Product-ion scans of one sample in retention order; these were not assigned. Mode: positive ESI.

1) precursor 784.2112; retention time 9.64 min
117.0945 (4)
124.0868 (3)
226.9458 (5)
233.1755 (4)
264.1794 (4)
389.2484 (3)
438.2817 (4)
554.8757 (4)
729.8433 (3)
764.2015 (5)
764.5366 (4)
773.2112 (4)
776.2410 (4)
781.5379 (5)
781.8793 (11)
782.2211 (12)
782.5620 (8)
784.2099 (100)

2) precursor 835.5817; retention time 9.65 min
99.0817 (8)
117.0897 (9)
158.9629 (16)
215.1491 (7)
226.9519 (63)
255.1585 (7)
344.8983 (9)
362.9258 (21)
409.2567 (8)
430.9095 (10)
447.2964 (11)
498.9016 (7)
641.9315 (6)
702.8652 (8)
783.5288 (8)
783.8719 (8)
784.1954 (9)
835.5807 (100)

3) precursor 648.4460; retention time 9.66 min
99.0838 (2)
158.9666 (4)
186.1265 (6)
226.9582 (2)
252.8742 (2)
337.1060 (27)
338.1054 (5)
381.2503 (3)
613.0018 (3)
619.5093 (2)
628.0845 (4)
628.4126 (3)
628.7606 (7)
629.1017 (4)
629.4321 (4)
646.4371 (8)
646.9167 (3)
648.4451 (100)

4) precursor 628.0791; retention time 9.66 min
80.9465 (4)
87.0437 (4)
157.1102 (5)
158.9688 (6)
175.1319 (6)
216.9203 (9)
226.9523 (32)
247.8330 (7)
261.1763 (4)
337.0978 (10)
420.8864 (9)
533.3059 (4)
554.8469 (4)
575.4719 (4)
579.7106 (5)
613.0947 (6)
625.6458 (5)
628.0804 (100)

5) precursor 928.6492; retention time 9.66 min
87.0438 (36)
216.9169 (14)
226.9518 (63)
362.9260 (13)
430.9083 (10)
524.8202 (9)
820.5653 (10)
843.5493 (12)
850.5939 (19)
878.6021 (18)
879.0687 (14)
879.1122 (15)
881.5832 (13)
907.6207 (100)
908.1212 (94)
908.6302 (70)
926.6558 (15)
928.6424 (97)

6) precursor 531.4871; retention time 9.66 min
90.9775 (10)
158.9656 (39)
160.9733 (5)
190.9742 (3)
198.9951 (3)
226.9542 (93)
227.9758 (5)
228.9586 (5)
268.9642 (4)
294.9452 (3)
295.9383 (2)
328.9215 (3)
362.9317 (4)
363.2115 (3)
461.5101 (4)
501.8116 (4)
529.4286 (3)
531.4899 (100)

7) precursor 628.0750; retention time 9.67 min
87.0438 (11)
90.9805 (6)
158.9659 (11)
164.9253 (5)
216.9232 (4)
221.1319 (4)
226.9505 (21)
226.9769 (4)
263.1288 (3)
270.1737 (4)
284.8199 (5)
362.9362 (4)
448.2973 (4)
489.7777 (4)
495.4273 (4)
515.3310 (4)
577.0565 (3)
628.0823 (100)

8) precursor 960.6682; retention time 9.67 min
158.9639 (12)
226.9532 (13)
284.8120 (5)
389.2584 (3)
420.8810 (5)
505.3299 (3)
930.6202 (33)
931.1153 (21)
931.6263 (14)
932.1211 (4)
932.6379 (5)
937.6379 (4)
957.3271 (4)
957.6688 (6)
957.9843 (3)
958.1799 (6)
958.7282 (6)
960.6702 (100)

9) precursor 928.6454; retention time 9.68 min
87.0447 (20)
158.9637 (22)
226.9520 (28)
320.8617 (13)
341.1953 (11)
624.8367 (12)
800.0385 (15)
878.5971 (14)
884.6320 (10)
885.1213 (10)
899.9471 (10)
907.5509 (11)
907.6211 (62)
908.1239 (100)
908.6213 (58)
909.1168 (19)
925.5962 (12)
928.6479 (35)

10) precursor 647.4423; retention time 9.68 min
175.1307 (13)
218.9283 (11)
226.9541 (14)
244.1648 (9)
247.8370 (12)
318.3660 (7)
337.1048 (77)
338.1042 (16)
387.2315 (10)
408.2657 (9)
516.3572 (8)
612.5552 (8)
618.6376 (8)
628.0776 (16)
628.4247 (9)
628.7593 (8)
643.6323 (8)
647.4353 (100)

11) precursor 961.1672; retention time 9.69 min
184.8889 (3)
216.9218 (2)
226.9508 (14)
294.9296 (2)
362.9281 (4)
420.8959 (2)
624.8514 (4)
930.6135 (21)
931.1240 (21)
931.6203 (11)
932.1238 (5)
936.6642 (2)
957.6639 (4)
958.0039 (2)
958.2047 (3)
958.6920 (11)
959.6522 (21)
961.1714 (100)

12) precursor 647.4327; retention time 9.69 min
90.9774 (8)
117.0893 (9)
186.1243 (14)
216.9214 (8)
226.9522 (16)
305.8695 (8)
337.1049 (64)
447.2977 (6)
475.3228 (6)
589.2236 (7)
623.9082 (6)
625.9933 (6)
642.0621 (7)
643.6527 (6)
644.4215 (8)
644.6402 (7)
645.7597 (7)
647.4343 (100)

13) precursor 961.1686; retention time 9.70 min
216.9229 (2)
226.9516 (14)
338.0883 (2)
737.4951 (2)
795.5478 (2)
908.6382 (2)
930.6232 (16)
931.1133 (13)
931.6229 (7)
932.1408 (2)
932.6279 (2)
957.3669 (2)
957.9944 (2)
958.1819 (5)
958.6718 (4)
959.1846 (2)
959.6573 (13)
961.1669 (100)

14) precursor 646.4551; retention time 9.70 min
175.1400 (14)
215.1467 (11)
226.9546 (13)
228.8162 (14)
247.1567 (10)
267.1752 (19)
271.1550 (10)
285.8734 (10)
337.1055 (100)
371.2466 (9)
383.2560 (13)
438.2802 (10)
551.2430 (11)
594.9451 (9)
621.4186 (11)
643.5831 (12)
643.6353 (26)
644.6270 (10)

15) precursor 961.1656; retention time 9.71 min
158.9656 (2)
226.9491 (7)
352.8005 (1)
352.8943 (1)
430.9110 (2)
563.3757 (1)
930.6131 (6)
931.1216 (9)
931.6128 (4)
932.1364 (4)
957.6394 (2)
957.6817 (2)
958.1749 (3)
958.6895 (8)
959.1920 (3)
959.5071 (2)
959.6502 (16)
961.1638 (100)

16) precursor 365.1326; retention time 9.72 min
90.9762 (19)
158.9631 (13)
159.9650 (1)
163.0014 (2)
166.0582 (1)
181.0950 (1)
184.8891 (1)
189.0986 (1)
208.1778 (1)
226.8239 (1)
226.9485 (14)
230.9864 (1)
243.0986 (3)
252.8777 (1)
298.9703 (1)
363.1894 (1)
363.2293 (2)
365.1346 (100)

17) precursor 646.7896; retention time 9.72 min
99.0830 (23)
175.1348 (25)
186.1263 (25)
215.1461 (23)
226.9484 (35)
243.9424 (23)
267.1739 (39)
325.9017 (21)
335.3383 (23)
337.1031 (100)
338.1136 (22)
389.2493 (25)
496.3338 (30)
496.8283 (26)
612.4086 (27)
643.4694 (24)
643.6330 (47)

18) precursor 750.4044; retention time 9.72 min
158.9634 (6)
216.9211 (5)
226.9507 (9)
515.9070 (5)
693.3503 (14)
695.3404 (7)
701.4905 (8)
709.2560 (5)
709.3796 (100)
710.3791 (49)
711.3790 (51)
712.3717 (16)
724.8116 (5)
746.5124 (7)
747.4847 (14)
748.1685 (5)
748.5033 (7)
750.4114 (7)

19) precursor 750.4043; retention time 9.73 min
158.9667 (4)
226.9504 (7)
243.9397 (4)
430.9120 (3)
447.9071 (3)
693.3477 (6)
694.3560 (4)
695.3395 (4)
709.2705 (4)
709.3765 (100)
710.3136 (5)
710.3807 (29)
711.3783 (49)
712.3817 (12)
713.3815 (3)
747.4742 (8)
748.5057 (9)
750.4080 (4)

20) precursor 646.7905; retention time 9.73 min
215.1466 (29)
216.9278 (26)
226.9522 (37)
255.1569 (20)
267.1820 (24)
306.2143 (25)
331.2059 (22)
337.1020 (100)
342.7215 (21)
373.0197 (22)
503.3131 (27)
559.1998 (24)
563.3685 (24)
618.7963 (24)
621.4277 (22)
640.7822 (22)
643.6241 (41)
645.1484 (21)

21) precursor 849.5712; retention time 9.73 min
158.9628 (10)
226.9518 (16)
515.9650 (9)
532.4795 (7)
783.8757 (9)
815.5568 (9)
822.8849 (7)
827.0748 (18)
832.3523 (7)
835.9174 (7)
839.8065 (7)
845.0632 (9)
846.0774 (9)
846.2754 (9)
847.2291 (19)
847.5954 (9)
847.6488 (11)
849.5792 (100)

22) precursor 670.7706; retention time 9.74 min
87.0433 (8)
90.9757 (21)
97.1027 (9)
158.9632 (16)
216.9240 (9)
226.9499 (58)
362.9256 (14)
647.4283 (7)
647.7682 (13)
648.1070 (64)
648.2910 (9)
648.4390 (100)
648.7803 (53)
649.1078 (28)
649.4477 (9)
667.4523 (15)
667.7781 (9)
668.6523 (13)

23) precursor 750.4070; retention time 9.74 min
158.9628 (5)
226.9506 (13)
243.9409 (3)
270.9739 (2)
447.9096 (4)
471.1482 (3)
693.3455 (6)
694.3712 (5)
695.3444 (8)
709.3813 (100)
710.3837 (45)
711.2693 (3)
711.3826 (54)
712.3892 (21)
713.3746 (5)
724.8233 (4)
747.4761 (7)
748.5059 (8)

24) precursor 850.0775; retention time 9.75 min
158.9643 (10)
226.9484 (25)
243.9493 (7)
430.9178 (6)
489.8802 (5)
798.5523 (7)
814.5372 (7)
815.5328 (8)
815.5893 (6)
826.5668 (5)
827.0673 (12)
827.5793 (9)
835.5850 (7)
846.8980 (9)
847.5993 (12)
847.8641 (6)
848.0839 (6)
850.0772 (100)

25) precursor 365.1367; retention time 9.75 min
90.9771 (14)
92.9819 (1)
103.0395 (1)
135.0036 (1)
158.9636 (12)
159.9685 (1)
161.0169 (1)
184.8922 (1)
226.9500 (12)
229.0075 (1)
230.9814 (1)
243.1037 (2)
244.0992 (1)
259.9175 (1)
276.2336 (1)
293.9338 (1)
363.2418 (2)
365.1352 (100)

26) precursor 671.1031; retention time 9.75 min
158.9655 (12)
218.9182 (6)
226.9523 (34)
362.9236 (14)
365.1380 (7)
430.9159 (7)
640.4029 (8)
640.9127 (6)
647.1526 (6)
647.7804 (7)
648.1067 (61)
648.4417 (62)
648.7823 (68)
649.1121 (30)
667.4288 (6)
667.7906 (7)
668.6561 (8)
669.4345 (100)

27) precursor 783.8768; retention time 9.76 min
115.0729 (1)
186.1205 (1)
226.9532 (2)
273.1845 (1)
409.2659 (1)
467.8089 (1)
496.8286 (1)
505.3342 (1)
763.0207 (1)
763.5139 (1)
764.5330 (1)
780.5226 (1)
781.2109 (1)
781.5527 (2)
781.6555 (1)
781.8892 (4)
782.2264 (4)
783.8753 (100)

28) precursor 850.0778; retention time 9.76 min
157.1220 (4)
158.9651 (11)
189.1158 (4)
226.9522 (23)
229.0072 (4)
243.9534 (5)
362.9272 (7)
815.0187 (5)
826.5518 (5)
826.5848 (8)
827.0811 (12)
843.2382 (4)
847.0834 (7)
847.2499 (6)
847.5925 (10)
848.0907 (4)
848.5665 (5)
850.0800 (100)

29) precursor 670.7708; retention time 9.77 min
158.9600 (13)
226.9523 (27)
300.2882 (11)
311.2951 (10)
343.9810 (7)
362.9230 (16)
647.4397 (9)
648.1011 (77)
648.4387 (100)
648.5800 (9)
648.7757 (55)
649.1133 (32)
649.4523 (20)
649.7795 (11)
667.1303 (14)
667.4659 (12)
667.7906 (15)
668.6685 (7)

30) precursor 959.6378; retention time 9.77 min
200.9519 (3)
216.9218 (3)
226.9507 (16)
389.2494 (3)
430.9147 (3)
911.6308 (4)
931.1296 (5)
936.6340 (8)
937.1357 (7)
937.6448 (4)
938.6688 (3)
955.3425 (3)
956.5911 (2)
957.1684 (9)
957.3181 (3)
957.6623 (10)
957.9938 (4)
959.6440 (100)

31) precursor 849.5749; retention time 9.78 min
99.0807 (6)
193.1134 (3)
226.9521 (20)
235.1567 (4)
320.8633 (4)
336.9681 (4)
716.7692 (4)
768.5261 (4)
783.8311 (4)
826.5748 (7)
827.0781 (8)
827.5584 (5)
846.0762 (5)
847.0820 (4)
847.1240 (5)
847.6244 (10)
847.6749 (4)
849.5760 (100)

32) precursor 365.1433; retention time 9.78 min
90.9758 (62)
129.9895 (6)
158.9665 (43)
159.9654 (4)
176.9688 (3)
182.8926 (4)
184.8909 (9)
186.9108 (3)
203.9191 (4)
226.9516 (100)
228.9423 (7)
230.9753 (4)
243.1026 (11)
282.2762 (3)
295.0081 (3)
322.1535 (5)
363.1803 (14)
363.3777 (3)

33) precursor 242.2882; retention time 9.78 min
85.0949 (5)
107.9649 (8)
129.1460 (5)
158.9652 (8)
175.9477 (3)
181.1925 (4)
182.1586 (4)
183.1781 (4)
184.8888 (4)
240.1924 (4)
242.2842 (100)

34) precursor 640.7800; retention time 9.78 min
81.0305 (19)
87.0444 (32)
117.0893 (18)
215.1390 (27)
233.1816 (18)
247.8261 (35)
267.1722 (22)
308.2958 (22)
438.2931 (21)
525.8499 (22)
637.1868 (87)
637.2264 (44)
637.4290 (100)
637.6843 (30)
637.9314 (29)
638.0883 (32)
638.4329 (84)
638.6065 (26)

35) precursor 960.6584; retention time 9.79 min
87.0447 (1)
157.1037 (1)
175.1317 (1)
226.9502 (5)
908.1279 (1)
930.6261 (2)
936.6373 (3)
937.1371 (2)
937.6535 (2)
938.1430 (2)
938.6357 (1)
957.1586 (3)
957.6694 (3)
958.0938 (1)
958.1750 (4)
958.6900 (6)
958.9103 (1)
960.6633 (100)

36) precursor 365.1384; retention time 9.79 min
90.9762 (14)
129.9722 (1)
158.9635 (15)
162.0602 (1)
162.9986 (1)
163.0781 (1)
176.9689 (1)
184.8788 (2)
226.9171 (1)
226.9502 (18)
231.9835 (1)
243.1045 (1)
295.0640 (1)
306.6780 (1)
361.4096 (1)
362.2558 (1)
363.2420 (2)
365.1370 (100)

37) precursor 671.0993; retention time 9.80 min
158.9639 (12)
226.9510 (26)
647.4289 (25)
647.7637 (7)
648.1059 (100)
648.4414 (88)
648.7791 (47)
649.1118 (25)
649.4523 (14)
667.4495 (22)
667.7851 (21)
668.1408 (8)
668.3416 (9)
668.4547 (11)
668.5739 (9)
668.6508 (14)
668.8012 (10)
669.4293 (55)

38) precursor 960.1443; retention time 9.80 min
203.1263 (2)
226.9507 (6)
232.9078 (2)
243.9442 (2)
907.6176 (2)
930.6204 (2)
931.1144 (2)
936.6392 (6)
937.1539 (8)
937.6263 (4)
938.1526 (2)
950.6783 (2)
957.1682 (7)
957.6649 (11)
958.0042 (2)
958.1801 (8)
958.3367 (2)
960.1462 (100)

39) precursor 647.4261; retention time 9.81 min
87.0445 (10)
99.0795 (10)
117.0934 (10)
226.9517 (6)
242.9293 (5)
247.8268 (8)
313.1993 (7)
337.1059 (51)
389.2500 (13)
447.2872 (6)
503.3149 (8)
505.3322 (10)
563.3761 (13)
620.0380 (6)
621.3981 (5)
643.6539 (9)
647.4266 (100)

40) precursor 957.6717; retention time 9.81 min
158.9634 (18)
184.8932 (19)
200.1227 (13)
226.9511 (76)
233.1735 (19)
447.2947 (14)
679.4600 (15)
740.8967 (13)
748.0419 (14)
936.6353 (60)
937.1421 (42)
937.6417 (84)
938.1575 (18)
938.6568 (16)
951.6714 (14)
953.6601 (19)
955.6316 (15)
957.6722 (100)

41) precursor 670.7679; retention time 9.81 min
87.0459 (17)
90.9791 (17)
158.9594 (36)
200.9518 (17)
226.9509 (64)
300.2885 (16)
362.9203 (21)
647.4274 (18)
648.1163 (90)
648.4443 (100)
648.7729 (87)
649.1129 (63)
649.4506 (43)
667.4568 (40)
667.5687 (17)
667.7850 (56)
668.1202 (17)
668.4204 (23)

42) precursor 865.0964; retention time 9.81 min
90.9772 (10)
158.9626 (8)
226.9509 (55)
783.5367 (11)
841.5787 (37)
841.9268 (33)
842.2518 (39)
842.5981 (17)
842.9343 (7)
843.5851 (7)
860.5904 (9)
860.9157 (26)
861.2472 (26)
861.3907 (15)
861.5900 (16)
861.9335 (8)
863.5630 (11)
865.1005 (100)

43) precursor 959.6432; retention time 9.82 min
87.0435 (4)
158.9674 (2)
226.9503 (5)
337.1001 (1)
362.9204 (1)
430.8951 (1)
583.8909 (1)
908.1375 (1)
936.6411 (7)
937.1355 (8)
937.6411 (6)
938.1463 (1)
956.9989 (1)
957.1622 (7)
957.3146 (1)
957.6717 (11)
958.0029 (2)
959.6415 (100)

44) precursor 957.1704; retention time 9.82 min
87.0436 (34)
158.9674 (18)
218.9202 (18)
226.9515 (66)
313.2034 (17)
362.9323 (31)
763.4985 (15)
842.3203 (16)
853.6058 (18)
907.6143 (18)
936.6339 (96)
937.1445 (100)
937.6561 (37)
937.9749 (17)
938.1383 (19)
939.6410 (16)
954.1725 (16)
957.1649 (60)

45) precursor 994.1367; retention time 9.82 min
158.9640 (24)
226.9499 (67)
420.8882 (15)
510.2705 (12)
841.5654 (11)
959.6363 (91)
960.1487 (100)
960.6552 (85)
960.9267 (10)
960.9963 (11)
961.1748 (46)
961.6695 (50)
962.1790 (10)
962.6705 (18)
989.6718 (22)
990.1683 (38)
990.6859 (40)
991.2209 (21)

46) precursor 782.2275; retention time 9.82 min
87.0465 (72)
226.9513 (59)
329.1936 (63)
371.2458 (53)
383.2650 (55)
467.2975 (54)
525.3492 (49)
554.3688 (50)
621.4201 (66)
661.4511 (48)
679.4688 (45)
737.5083 (48)
779.5239 (100)
780.5305 (51)
782.2280 (80)

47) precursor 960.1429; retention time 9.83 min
87.0435 (2)
158.9622 (2)
226.9503 (3)
294.9399 (1)
337.1052 (1)
884.6117 (1)
908.1177 (2)
908.6119 (1)
930.6366 (1)
936.6428 (7)
937.1446 (6)
937.6412 (4)
938.1417 (1)
957.1641 (8)
957.6674 (9)
957.9833 (1)
958.1611 (5)
960.1423 (100)

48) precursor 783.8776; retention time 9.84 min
90.9751 (1)
117.0919 (1)
158.9653 (1)
226.9459 (2)
380.2405 (2)
383.2534 (1)
467.3098 (2)
554.8221 (1)
612.4141 (1)
738.5019 (1)
764.5256 (1)
779.5013 (1)
780.5385 (1)
781.5286 (2)
781.8817 (2)
782.2241 (5)
782.3712 (1)
783.8747 (100)

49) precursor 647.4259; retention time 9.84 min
81.0333 (3)
117.0867 (3)
176.1395 (3)
226.9538 (8)
247.8376 (4)
305.8761 (4)
337.1047 (22)
362.9237 (3)
389.2468 (3)
438.7885 (3)
447.2936 (5)
467.2960 (3)
467.8135 (3)
631.0876 (3)
632.4283 (4)
632.7627 (3)
645.4463 (3)
647.4247 (100)

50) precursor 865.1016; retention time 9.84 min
226.9504 (23)
362.9395 (6)
429.2787 (5)
430.9066 (13)
566.8958 (5)
841.2234 (6)
841.5831 (17)
841.9337 (19)
842.2546 (24)
842.5813 (15)
843.5809 (7)
860.9221 (27)
861.2587 (22)
861.5993 (15)
861.9446 (10)
862.6667 (5)
863.5663 (11)
865.0975 (100)

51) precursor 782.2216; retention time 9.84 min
87.0444 (33)
158.9641 (26)
226.9481 (78)
313.1957 (41)
421.9559 (35)
438.2917 (35)
447.3005 (42)
505.3402 (28)
641.4331 (25)
737.4971 (39)
748.5203 (25)
763.0018 (36)
777.5281 (33)
779.5035 (58)
779.5640 (26)
779.6377 (39)
782.2199 (100)

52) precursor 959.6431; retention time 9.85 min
87.0458 (3)
226.9543 (5)
300.1819 (1)
362.9221 (1)
430.9202 (1)
624.8453 (1)
908.1071 (2)
936.6393 (7)
937.1411 (8)
937.6464 (2)
938.1306 (1)
955.7501 (2)
956.6647 (1)
957.1002 (1)
957.1625 (10)
957.3049 (2)
957.6674 (9)
959.6411 (100)

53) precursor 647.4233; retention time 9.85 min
99.0845 (5)
226.9513 (5)
267.1766 (5)
309.2994 (3)
334.7886 (3)
337.1042 (30)
338.1020 (5)
438.2842 (5)
632.0951 (3)
632.4437 (4)
633.7567 (3)
644.4603 (3)
645.7708 (3)
647.4252 (100)

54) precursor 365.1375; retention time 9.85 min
90.9761 (11)
91.9771 (1)
99.1048 (1)
147.9979 (1)
158.9632 (16)
161.0177 (1)
184.8895 (1)
194.8169 (1)
226.9522 (24)
227.9532 (3)
229.0310 (1)
243.0992 (1)
243.1228 (1)
273.2787 (1)
363.1660 (1)
363.2069 (1)
363.2441 (3)
365.1357 (100)

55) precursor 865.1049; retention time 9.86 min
158.9621 (16)
226.9488 (52)
362.9195 (6)
447.2362 (6)
841.5904 (23)
841.9207 (33)
842.2597 (31)
842.5948 (12)
842.9205 (10)
860.9283 (23)
861.2579 (29)
861.5842 (20)
861.9226 (12)
862.1418 (5)
862.2499 (6)
862.6274 (6)
863.5687 (11)
865.1018 (100)

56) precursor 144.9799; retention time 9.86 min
121.9658 (100)
122.9680 (2)
123.9630 (3)
131.9607 (11)
144.9813 (40)

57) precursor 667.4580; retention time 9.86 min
90.9763 (13)
158.9628 (29)
226.9516 (67)
234.1768 (7)
243.9402 (7)
311.2954 (7)
362.9210 (27)
430.9123 (17)
575.6897 (6)
647.4235 (10)
647.7776 (6)
648.1052 (16)
648.1891 (9)
648.4450 (13)
648.7762 (20)
649.1063 (11)
665.9551 (6)
667.4573 (100)

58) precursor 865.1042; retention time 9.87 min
90.9808 (7)
158.9627 (9)
226.9494 (24)
252.8802 (8)
841.5846 (21)
841.9205 (37)
842.2568 (21)
842.5753 (10)
860.5797 (7)
860.9258 (27)
861.1978 (10)
861.2529 (23)
861.5995 (26)
861.9372 (9)
862.1177 (10)
862.2582 (7)
863.5718 (10)
865.1008 (100)

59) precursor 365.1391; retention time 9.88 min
90.9772 (15)
91.9818 (1)
101.0751 (1)
158.9637 (15)
159.9661 (1)
161.0178 (1)
226.9502 (10)
227.0206 (1)
227.9527 (1)
247.0863 (1)
250.8882 (1)
252.8902 (1)
280.9445 (1)
340.9911 (1)
362.2426 (1)
363.1673 (1)
363.2424 (2)
365.1356 (100)

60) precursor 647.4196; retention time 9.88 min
158.9633 (4)
186.1263 (3)
203.1363 (4)
221.1513 (4)
226.9525 (5)
255.1574 (6)
258.1587 (3)
285.8526 (3)
302.9556 (3)
335.3429 (3)
337.1014 (31)
359.1526 (3)
363.9160 (3)
447.2858 (3)
582.3446 (4)
632.0802 (4)
640.3932 (3)
647.4246 (100)

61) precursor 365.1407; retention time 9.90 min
90.9769 (22)
107.9692 (1)
158.9644 (16)
159.9713 (1)
162.9957 (1)
163.0932 (1)
176.9840 (1)
184.8918 (2)
226.9537 (13)
227.9532 (1)
243.0974 (1)
252.8641 (1)
293.1241 (1)
296.9900 (1)
297.0063 (1)
363.1740 (1)
363.2456 (2)
365.1360 (100)

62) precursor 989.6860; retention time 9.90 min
137.1342 (4)
216.9301 (5)
226.9525 (41)
362.9300 (6)
563.3732 (5)
634.8733 (4)
761.8125 (4)
938.6400 (4)
959.6346 (15)
960.1350 (22)
960.6510 (15)
961.1364 (8)
962.6490 (5)
965.6873 (8)
966.6622 (9)
987.2147 (5)
987.7313 (5)
989.6869 (100)

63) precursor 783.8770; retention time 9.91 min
101.0959 (1)
157.1224 (1)
226.9537 (3)
325.2202 (1)
362.9268 (1)
363.9204 (1)
496.3322 (1)
621.4134 (1)
679.4510 (1)
680.4575 (1)
763.5093 (1)
776.2379 (1)
776.5804 (1)
781.5321 (1)
781.8800 (3)
782.2208 (4)
782.2910 (1)
783.8768 (100)

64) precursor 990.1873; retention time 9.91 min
90.9762 (4)
158.9643 (4)
216.9240 (10)
226.9538 (34)
337.1107 (6)
362.9290 (5)
783.8911 (4)
854.9270 (4)
937.6254 (6)
959.6501 (13)
960.1443 (11)
960.6523 (13)
961.1487 (5)
966.6709 (5)
987.2157 (11)
987.7083 (6)
988.6811 (27)
990.1881 (100)

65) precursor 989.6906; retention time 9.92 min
158.9612 (4)
216.9229 (3)
226.9541 (22)
294.9387 (2)
325.0294 (2)
325.1373 (2)
362.9262 (3)
430.9068 (4)
902.0897 (2)
959.6395 (11)
960.1574 (8)
960.6530 (5)
961.1564 (3)
986.7148 (3)
987.1947 (6)
987.6796 (3)
987.7271 (3)
989.6830 (100)

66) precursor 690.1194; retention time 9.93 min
124.0842 (13)
158.9660 (21)
218.9169 (11)
226.9505 (45)
293.6956 (10)
352.8922 (13)
420.8788 (23)
488.7727 (10)
667.1042 (12)
667.4513 (100)
667.5884 (13)
667.7920 (100)
668.1312 (30)
668.4536 (19)
686.4472 (29)
686.8224 (17)
687.1091 (21)
687.4561 (34)

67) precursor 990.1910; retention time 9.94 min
90.9770 (3)
132.9879 (2)
158.9644 (4)
175.9521 (3)
226.9504 (21)
294.9401 (2)
855.8354 (4)
959.6523 (5)
960.1605 (4)
960.6659 (2)
986.1797 (2)
986.6940 (3)
987.1981 (3)
987.4464 (3)
987.7042 (4)
988.2161 (3)
988.6638 (37)
990.1943 (100)

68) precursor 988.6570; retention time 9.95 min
158.9648 (6)
216.9238 (4)
226.9499 (22)
243.9424 (6)
336.9299 (4)
362.9323 (9)
430.9208 (4)
566.8322 (4)
871.8839 (5)
953.4445 (4)
959.6368 (5)
965.6435 (12)
966.1558 (6)
966.6623 (5)
986.1812 (8)
986.6989 (7)
986.9716 (4)
988.6678 (100)

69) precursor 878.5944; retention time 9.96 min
200.9466 (7)
226.9496 (15)
336.9267 (10)
570.8015 (6)
760.3575 (6)
783.5512 (6)
826.5812 (10)
844.0547 (13)
852.2516 (8)
855.5805 (8)
856.1105 (19)
857.5883 (10)
860.9433 (7)
861.2911 (9)
874.9280 (6)
875.6083 (8)
876.6211 (6)
878.5929 (100)

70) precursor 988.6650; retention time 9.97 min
158.9637 (6)
226.1225 (3)
226.9513 (22)
337.1067 (5)
362.9228 (3)
447.9115 (3)
757.9994 (4)
787.8327 (9)
936.6291 (5)
959.6550 (5)
960.1274 (4)
960.6473 (6)
965.6478 (13)
966.1003 (3)
966.1732 (10)
986.1860 (6)
986.6860 (10)
988.6589 (100)

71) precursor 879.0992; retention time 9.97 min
90.9780 (7)
158.9648 (5)
184.8917 (6)
200.9512 (7)
226.9172 (6)
226.9471 (11)
798.5544 (5)
843.5779 (7)
844.0534 (5)
851.4069 (6)
855.5755 (18)
856.0890 (20)
856.5904 (6)
860.2605 (8)
860.5865 (5)
875.6235 (6)
876.6083 (11)
879.0971 (100)

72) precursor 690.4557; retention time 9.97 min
158.9612 (7)
216.9247 (12)
218.9168 (8)
226.9533 (28)
640.9254 (8)
643.4344 (6)
666.7772 (9)
667.1276 (8)
667.4575 (100)
667.5352 (6)
667.7886 (72)
668.1188 (41)
668.4561 (27)
668.8073 (8)
686.4749 (7)
686.7862 (13)
687.1324 (8)
687.4719 (12)

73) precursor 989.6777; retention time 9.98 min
158.9647 (2)
226.9503 (6)
243.9404 (1)
430.9051 (2)
447.2917 (1)
505.3369 (2)
679.4595 (1)
960.1480 (2)
965.6625 (4)
966.1440 (3)
966.6694 (2)
985.7238 (1)
986.1891 (4)
986.6870 (5)
987.1992 (3)
987.3115 (2)
987.7065 (3)
989.6841 (100)

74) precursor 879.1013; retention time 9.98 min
175.0313 (4)
215.1660 (4)
217.1045 (6)
226.9492 (18)
343.2231 (4)
362.9388 (5)
624.0803 (5)
713.9363 (4)
855.6000 (9)
856.0850 (7)
856.6132 (7)
860.2444 (6)
861.2698 (6)
874.6163 (5)
875.1042 (6)
876.1212 (6)
876.6351 (9)
879.0945 (100)

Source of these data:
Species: Homo sapiens
Acquired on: maXis
Preparation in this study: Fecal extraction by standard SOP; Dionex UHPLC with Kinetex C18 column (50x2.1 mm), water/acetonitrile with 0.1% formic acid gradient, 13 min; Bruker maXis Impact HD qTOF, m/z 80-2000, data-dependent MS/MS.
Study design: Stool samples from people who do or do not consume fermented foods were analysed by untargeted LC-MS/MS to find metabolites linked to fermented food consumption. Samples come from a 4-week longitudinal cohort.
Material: feces
Study: Danone fermentation study
